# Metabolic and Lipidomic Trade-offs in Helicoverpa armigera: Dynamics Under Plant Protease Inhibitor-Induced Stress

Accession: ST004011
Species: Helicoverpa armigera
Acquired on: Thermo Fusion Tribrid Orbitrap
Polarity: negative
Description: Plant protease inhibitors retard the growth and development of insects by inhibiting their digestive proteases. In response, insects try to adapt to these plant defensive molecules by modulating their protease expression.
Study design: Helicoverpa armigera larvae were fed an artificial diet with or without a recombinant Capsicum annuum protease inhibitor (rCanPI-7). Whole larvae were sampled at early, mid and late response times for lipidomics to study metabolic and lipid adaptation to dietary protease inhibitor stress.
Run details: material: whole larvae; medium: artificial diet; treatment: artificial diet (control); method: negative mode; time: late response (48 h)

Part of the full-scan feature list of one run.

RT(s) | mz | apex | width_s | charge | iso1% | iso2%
783 | 754.657 | 4.0e4 | 14 | 1 | 52 | -
783 | 894.582 | 4.0e4 | 16 | 1 | 58 | -
783 | 1075.578 | 2.4e4 | 27 | 1 | 60 | -
783 | 962.569 | 2.2e4 | 18 | - | - | -
783 | 795.617 | 1.4e4 | 23 | 1 | 69 | -
783 | 971.629 | 1.3e4 | 18 | - | - | -
783 | 921.697 | 1.1e4 | 13 | - | - | -
783 | 1198.561 | 9.9e3 | 14 | - | - | -
783 | 947.712 | 9.6e3 | 13 | - | - | -
785 | 941.617 | 3.5e4 | 27 | 1 | 55 | -
785 | 1164.516 | 1.4e4 | 43 | - | - | -
785 | 916.584 | 1.3e4 | 13 | - | - | -
785 | 1054.558 | 1.3e4 | 22 | - | - | -
785 | 443.248 | 1.1e4 | 9 | - | - | -
785 | 1097.531 | 1.1e4 | 38 | 1 | 105 | -
787 | 752.603 | 7.0e4 | 14 | 1 | 61 | -
787 | 873.630 | 6.3e4 | 29 | 1 | 56 | 14
787 | 644.576 | 2.8e4 | 13 | 1 | 50 | -
787 | 638.608 | 2.6e4 | 11 | 1 | 44 | -
787 | 1009.605 | 1.8e4 | 22 | 1 | 60 | -
787 | 1130.573 | 1.7e4 | 27 | 1 | 66 | -
787 | 820.590 | 1.6e4 | 9 | - | - | -
787 | 986.570 | 1.5e4 | 18 | 1 | 55 | -
787 | 563.466 | 1.3e4 | 7 | - | - | -
787 | 527.338 | 1.1e4 | 100 | - | - | -
787 | 997.562 | 1.1e4 | 25 | - | - | -
789 | 708.615 | 6.9e4 | 14 | 1 | 52 | -
789 | 696.615 | 5.4e4 | 13 | 1 | 51 | -
789 | 740.641 | 4.2e4 | 13 | 1 | 46 | -
789 | 800.618 | 4.0e4 | 15 | - | - | -
789 | 701.605 | 3.9e4 | 16 | 1 | 42 | -
789 | 983.629 | 3.2e4 | 16 | - | - | -
789 | 852.610 | 1.6e4 | 16 | 1 | 55 | -
789 | 766.522 | 1.5e4 | 13 | - | - | -
789 | 698.586 | 1.5e4 | 13 | - | - | -
789 | 699.589 | 1.4e4 | 27 | - | - | -
789 | 837.626 | 1.0e4 | 11 | - | - | -
789 | 1145.579 | 9.8e3 | 14 | - | - | -
791 | 784.623 | 6.6e4 | 15 | 1 | 48 | 11
791 | 718.613 | 2.4e4 | 15 | 1 | 56 | -
